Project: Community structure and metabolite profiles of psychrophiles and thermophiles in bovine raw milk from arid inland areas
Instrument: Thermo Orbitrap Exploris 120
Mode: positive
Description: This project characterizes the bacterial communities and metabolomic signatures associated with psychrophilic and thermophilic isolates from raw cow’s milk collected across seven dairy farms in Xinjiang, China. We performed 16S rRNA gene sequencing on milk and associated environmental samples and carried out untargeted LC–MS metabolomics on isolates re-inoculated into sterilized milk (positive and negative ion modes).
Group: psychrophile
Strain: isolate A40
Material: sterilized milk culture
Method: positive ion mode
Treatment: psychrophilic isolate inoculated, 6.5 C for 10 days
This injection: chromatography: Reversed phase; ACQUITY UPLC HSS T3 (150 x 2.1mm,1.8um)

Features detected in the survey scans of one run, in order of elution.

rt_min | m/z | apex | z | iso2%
0.73 | 240.903 | 5.5e4 | - | -
0.73 | 224.957 | 5.4e4 | - | -
0.73 | 593.847 | 5.2e4 | - | -
0.73 | 216.100 | 5.1e4 | - | -
0.73 | 291.866 | 4.7e4 | - | -
0.73 | 549.861 | 4.5e4 | - | -
0.73 | 370.887 | 4.3e4 | - | -
0.73 | 349.893 | 3.7e5 | - | -
0.73 | 174.938 | 2.4e5 | - | -
0.73 | 128.068 | 1.9e5 | - | -
0.73 | 162.907 | 1.9e5 | - | -
0.73 | 388.852 | 1.7e5 | - | -
0.73 | 485.867 | 1.4e5 | - | -
0.73 | 413.267 | 1.4e5 | 1 | -
0.73 | 550.915 | 1.0e5 | - | -
0.73 | 683.816 | 9.4e4 | - | -
0.73 | 413.886 | 8.7e4 | - | -
0.73 | 312.903 | 7.9e4 | - | -
0.73 | 961.779 | 7.8e4 | - | -
0.73 | 864.765 | 7.7e4 | - | -
0.73 | 164.930 | 6.9e4 | - | -
0.73 | 534.808 | 4.3e4 | - | -
0.73 | 158.041 | 4.0e4 | - | -
0.73 | 466.820 | 3.9e4 | - | -
0.73 | 305.158 | 3.8e4 | - | -
0.74 | 106.086 | 3.3e5 | - | -
0.74 | 489.810 | 7.7e4 | - | -
0.74 | 462.862 | 6.3e4 | - | -
0.74 | 258.900 | 4.0e4 | - | -
0.74 | 421.823 | 6.8e4 | - | -
0.74 | 353.835 | 5.2e4 | - | -
0.74 | 120.102 | 3.9e4 | - | -
0.75 | 164.128 | 5.4e4 | - | -
0.75 | 215.083 | 4.8e4 | - | -
0.75 | 144.957 | 4.3e4 | - | -
0.75 | 429.241 | 4.0e4 | - | -
0.75 | 105.037 | 2.5e5 | - | -
0.75 | 317.116 | 1.2e5 | 1 | -
0.75 | 177.124 | 6.1e4 | - | -
0.75 | 332.096 | 5.3e4 | - | -
0.76 | 104.107 | 2.7e5 | - | -
0.76 | 303.884 | 1.7e5 | - | -
0.76 | 851.265 | 1.5e5 | 1 | -
0.76 | 374.106 | 4.7e4 | - | -
0.76 | 287.889 | 4.4e4 | - | -
0.76 | 156.042 | 3.6e5 | - | -
0.76 | 139.982 | 2.7e5 | - | -
0.76 | 523.131 | 5.0e4 | - | -
0.76 | 278.898 | 4.2e4 | - | -
0.76 | 116.962 | 3.9e4 | - | -
0.77 | 689.212 | 2.0e5 | 1 | -
0.77 | 172.095 | 1.4e5 | - | -
0.77 | 258.887 | 1.1e5 | - | -
0.77 | 159.962 | 1.0e5 | - | -
0.77 | 190.993 | 1.0e5 | - | -
0.77 | 595.148 | 6.5e4 | - | -
0.77 | 178.991 | 5.6e4 | - | -
0.77 | 829.283 | 4.4e4 | - | -
0.77 | 158.953 | 3.9e4 | - | -
0.77 | 558.088 | 1.9e5 | 1 | -
0.77 | 130.109 | 1.5e5 | - | -
0.77 | 464.023 | 9.1e4 | - | -
0.77 | 501.081 | 7.1e4 | - | -
0.77 | 569.069 | 6.3e4 | - | -
0.77 | 532.010 | 5.4e4 | - | -
0.77 | 210.080 | 4.8e4 | - | -
0.77 | 102.013 | 4.5e4 | - | -
0.77 | 142.967 | 3.8e4 | - | -
0.78 | 280.052 | 2.5e5 | 2 | -
0.78 | 162.998 | 1.8e5 | - | -
0.78 | 465.031 | 1.4e5 | - | -
0.78 | 130.008 | 1.2e5 | - | -
0.78 | 272.066 | 1.0e5 | - | -
0.78 | 259.895 | 9.3e4 | - | -
0.78 | 128.971 | 6.7e4 | - | -
0.78 | 487.013 | 5.8e4 | - | -
0.78 | 112.976 | 5.6e4 | - | -
0.78 | 149.956 | 5.4e4 | - | -
0.78 | 505.024 | 4.2e4 | - | -
0.78 | 760.134 | 4.1e4 | - | -
0.78 | 145.930 | 3.9e4 | - | -
0.78 | 686.204 | 3.9e4 | - | -
0.78 | 140.962 | 3.9e4 | - | -
0.78 | 115.964 | 2.9e5 | - | -
0.78 | 128.951 | 1.7e5 | - | -
0.78 | 159.965 | 1.5e5 | - | -
0.78 | 405.051 | 1.5e5 | - | -
0.78 | 111.968 | 1.4e5 | - | -
0.78 | 106.050 | 1.4e5 | - | -
0.78 | 282.911 | 1.3e5 | - | -
0.78 | 451.110 | 1.0e5 | 2 | -
0.78 | 111.522 | 9.6e4 | - | -
0.78 | 541.966 | 7.5e4 | - | -
0.78 | 361.079 | 7.3e4 | 2 | -
0.78 | 150.113 | 7.2e4 | - | -
0.78 | 187.960 | 7.0e4 | - | -
0.78 | 135.946 | 6.8e4 | - | -
0.78 | 232.066 | 6.1e4 | - | -
0.78 | 441.053 | 6.0e4 | - | -
0.78 | 146.962 | 5.9e4 | - | -
0.78 | 349.133 | 5.6e4 | - | -
0.78 | 148.061 | 5.6e4 | - | -
0.78 | 113.017 | 5.3e4 | - | -
0.78 | 413.088 | 4.5e4 | - | -
0.78 | 775.211 | 4.4e4 | - | -
0.78 | 277.001 | 4.2e4 | - | -
0.78 | 900.205 | 3.9e4 | - | -
0.78 | 387.088 | 3.8e4 | - | -
0.79 | 362.098 | 3.5e5 | 2 | -
0.79 | 522.204 | 3.1e5 | 1 | -
0.79 | 246.110 | 3.1e5 | - | -
0.79 | 438.047 | 2.3e5 | - | -
0.79 | 275.993 | 2.3e5 | - | -
0.79 | 181.059 | 1.7e5 | - | -
0.79 | 126.972 | 1.7e5 | - | -
0.79 | 241.884 | 1.3e5 | - | -
0.79 | 505.177 | 1.3e5 | - | -
0.79 | 354.109 | 1.3e5 | - | -
0.79 | 367.082 | 1.3e5 | - | -
0.79 | 184.961 | 1.2e5 | - | -
0.79 | 221.040 | 1.2e5 | - | -
0.79 | 281.052 | 1.1e5 | - | -
0.79 | 588.227 | 1.1e5 | - | -
0.79 | 208.031 | 1.0e5 | - | -
0.79 | 487.167 | 8.6e4 | 1 | -
0.79 | 448.167 | 8.4e4 | - | -
0.79 | 533.156 | 8.3e4 | - | -
0.79 | 447.045 | 7.9e4 | - | -
0.79 | 136.048 | 7.0e4 | - | -
0.79 | 148.019 | 6.5e4 | - | -
0.79 | 174.977 | 6.1e4 | - | -
0.79 | 306.059 | 6.0e4 | - | -
0.79 | 684.257 | 5.9e4 | - | -
0.79 | 385.092 | 5.6e4 | - | -
0.79 | 543.136 | 5.5e4 | - | -
0.79 | 269.501 | 5.5e4 | - | -
0.79 | 120.066 | 5.1e4 | - | -
0.79 | 192.056 | 5.0e4 | - | -
0.79 | 411.099 | 4.8e4 | - | -
0.79 | 215.996 | 4.8e4 | - | -
0.79 | 258.110 | 4.3e4 | - | -
0.79 | 432.172 | 4.0e4 | - | -
0.79 | 709.196 | 3.9e4 | - | -
0.79 | 217.999 | 3.9e4 | - | -
0.79 | 455.073 | 3.8e4 | - | -
0.79 | 221.536 | 3.4e5 | 2 | -
0.79 | 112.018 | 3.1e5 | - | -
0.79 | 482.185 | 3.1e5 | - | -
0.79 | 414.046 | 3.1e5 | 1 | -
0.79 | 127.039 | 3.0e5 | 1 | -
0.79 | 203.564 | 3.0e5 | 2 | -
0.79 | 174.969 | 2.9e5 | - | -
0.79 | 541.142 | 2.8e5 | 2 | -
0.79 | 199.025 | 2.7e5 | 2 | -
0.79 | 466.154 | 2.5e5 | 1 | -
0.79 | 372.082 | 2.0e5 | 2 | -
0.79 | 205.069 | 2.0e5 | - | -
0.79 | 685.239 | 1.8e5 | 1 | -
0.79 | 163.060 | 1.6e5 | - | -
0.79 | 220.557 | 1.3e5 | - | -
0.79 | 218.541 | 1.3e5 | 2 | -
0.79 | 702.267 | 1.2e5 | 1 | -
0.79 | 280.092 | 1.1e5 | - | -
0.79 | 667.230 | 1.1e5 | 1 | -
0.79 | 440.046 | 1.0e5 | - | -
0.79 | 452.138 | 9.9e4 | - | -
0.79 | 712.199 | 9.9e4 | - | -
0.79 | 237.939 | 9.4e4 | - | -
0.79 | 394.040 | 8.8e4 | - | -
0.79 | 169.978 | 8.7e4 | - | -
0.79 | 176.014 | 7.8e4 | - | -
0.79 | 379.122 | 7.6e4 | - | -
0.79 | 211.100 | 6.8e4 | - | -
0.79 | 240.052 | 6.7e4 | - | -
0.79 | 478.165 | 6.7e4 | - | -
0.79 | 203.053 | 6.1e4 | - | -
0.79 | 378.025 | 6.1e4 | - | -
0.79 | 258.006 | 6.1e4 | - | -
0.79 | 289.057 | 6.0e4 | - | -
0.79 | 101.012 | 6.0e4 | - | -
0.79 | 114.964 | 5.9e4 | - | -
0.79 | 343.124 | 5.6e4 | - | -
0.79 | 146.982 | 5.5e4 | - | -
0.79 | 201.023 | 5.2e4 | - | -
0.79 | 289.092 | 5.0e4 | - | -
0.79 | 452.111 | 4.9e4 | - | -
0.79 | 439.143 | 4.6e4 | - | -
0.79 | 152.995 | 4.3e4 | - | -
0.79 | 119.528 | 4.0e4 | - | -
0.79 | 158.986 | 3.9e4 | - | -
0.79 | 112.967 | 3.8e4 | - | -
0.80 | 131.974 | 3.2e5 | - | -
0.80 | 492.024 | 2.9e5 | 1 | -
0.80 | 277.090 | 2.0e5 | - | -
0.80 | 234.990 | 1.8e5 | - | -
0.80 | 155.975 | 1.4e5 | - | -
0.80 | 200.044 | 1.4e5 | - | -
0.80 | 233.982 | 1.3e5 | - | -
0.80 | 100.014 | 1.3e5 | - | -
0.80 | 200.025 | 1.3e5 | - | -
